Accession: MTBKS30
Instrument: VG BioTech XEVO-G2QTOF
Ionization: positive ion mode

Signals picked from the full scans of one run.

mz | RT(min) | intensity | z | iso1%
409.149 | 4.37 | 3.5e2 | - | -
149.131 | 4.38 | 3.1e2 | - | -
450.103 | 4.38 | 3.2e2 | 1 | 33
405.127 | 4.38 | 3.8e2 | - | -
141.090 | 4.39 | 5.1e2 | - | -
450.117 | 4.40 | 4.0e2 | - | -
154.990 | 4.40 | 2.9e2 | - | -
141.094 | 4.40 | 3.4e2 | - | -
469.150 | 4.40 | 3.4e2 | - | -
171.992 | 4.40 | 3.1e2 | - | -
169.978 | 4.40 | 5.6e2 | - | -
251.135 | 4.40 | 4.0e2 | - | -
448.220 | 4.41 | 4.3e2 | - | -
303.052 | 4.41 | 4.0e2 | - | -
112.017 | 4.41 | 3.3e2 | - | -
130.966 | 4.41 | 5.0e2 | - | -
606.262 | 4.41 | 3.1e2 | - | -
650.215 | 4.42 | 4.9e2 | - | -
409.152 | 4.42 | 2.9e2 | - | -
449.099 | 4.42 | 7.1e2 | - | -
479.094 | 4.42 | 2.9e2 | - | -
110.022 | 4.42 | 5.2e2 | - | -
650.205 | 4.43 | 4.5e2 | 1 | 60
409.174 | 4.43 | 3.6e2 | - | -
371.210 | 4.43 | 5.9e2 | - | -
318.068 | 4.43 | 4.6e2 | - | -
609.151 | 4.43 | 3.8e2 | - | -
371.203 | 4.43 | 5.6e2 | - | -
479.133 | 4.43 | 4.5e2 | - | -
650.226 | 4.44 | 6.2e2 | - | -
169.977 | 4.44 | 4.3e2 | - | -
449.108 | 4.44 | 7.3e2 | - | -
409.163 | 4.44 | 6.6e2 | - | -
469.143 | 4.44 | 2.9e2 | - | -
834.293 | 4.44 | 2.9e2 | - | -
210.157 | 4.45 | 4.8e2 | - | -
110.022 | 4.45 | 4.3e2 | - | -
409.154 | 4.45 | 3.5e2 | - | -
303.051 | 4.45 | 3.0e2 | - | -
649.207 | 4.46 | 5.4e2 | - | -
128.953 | 4.46 | 3.4e2 | - | -
834.253 | 4.47 | 6.7e2 | - | -
149.046 | 4.47 | 3.7e2 | - | -
163.038 | 4.47 | 3.4e2 | - | -
610.164 | 4.48 | 2.9e2 | - | -
836.298 | 4.48 | 3.8e2 | - | -
588.260 | 4.48 | 3.7e2 | - | -
186.960 | 4.49 | 3.9e2 | - | -
197.115 | 4.49 | 3.7e2 | - | -
588.266 | 4.49 | 3.3e2 | - | -
435.133 | 4.50 | 3.5e2 | - | -
836.266 | 4.50 | 4.4e2 | 1 | 20
182.985 | 4.50 | 3.2e2 | - | -
649.218 | 4.50 | 7.0e2 | 1 | 45
192.142 | 4.50 | 3.4e2 | - | -
273.073 | 4.51 | 5.7e2 | - | -
637.258 | 4.51 | 3.2e2 | - | -
630.187 | 4.51 | 6.5e2 | - | -
594.308 | 4.51 | 4.3e2 | - | -
630.211 | 4.52 | 6.5e2 | - | -
169.974 | 4.52 | 3.3e2 | - | -
211.171 | 4.52 | 4.6e2 | - | -
210.159 | 4.52 | 3.2e2 | - | -
393.192 | 4.52 | 3.4e2 | - | -
594.301 | 4.52 | 2.9e2 | - | -
173.132 | 4.53 | 5.3e2 | - | -
371.203 | 4.53 | 6.3e2 | 1 | 24
169.978 | 4.53 | 4.6e2 | - | -
424.113 | 4.53 | 4.5e2 | - | -
411.172 | 4.53 | 3.4e2 | 1 | 18
149.132 | 4.54 | 5.4e2 | - | -
637.240 | 4.54 | 3.4e2 | - | -
135.081 | 4.54 | 3.2e2 | - | -
636.259 | 4.54 | 5.8e2 | - | -
225.591 | 4.54 | 4.1e2 | - | -
434.128 | 4.54 | 3.5e2 | - | -
182.984 | 4.54 | 3.1e2 | - | -
449.118 | 4.54 | 4.5e2 | 1 | 34
777.272 | 4.54 | 7.3e2 | 1 | 18
193.158 | 4.54 | 4.3e2 | - | -
371.209 | 4.54 | 6.6e2 | 1 | 15
225.595 | 4.54 | 3.2e2 | - | -
110.020 | 4.55 | 5.5e2 | - | -
449.101 | 4.55 | 4.8e2 | - | -
649.229 | 4.55 | 3.5e2 | - | -
449.107 | 4.55 | 6.4e2 | - | -
371.204 | 4.55 | 4.5e2 | - | -
112.017 | 4.56 | 3.6e2 | - | -
211.172 | 4.57 | 4.2e2 | - | -
777.257 | 4.57 | 5.1e2 | - | -
301.074 | 4.57 | 3.7e2 | - | -
834.287 | 4.58 | 4.6e2 | - | -
301.069 | 4.58 | 3.6e2 | - | -
159.067 | 4.58 | 4.1e2 | - | -
171.993 | 4.58 | 3.2e2 | - | -
834.258 | 4.58 | 3.6e2 | 1 | 71
705.236 | 4.59 | 6.8e2 | 1 | 31
209.159 | 4.59 | 2.9e2 | - | -
535.106 | 4.59 | 6.0e2 | - | -
834.271 | 4.59 | 4.8e2 | - | -
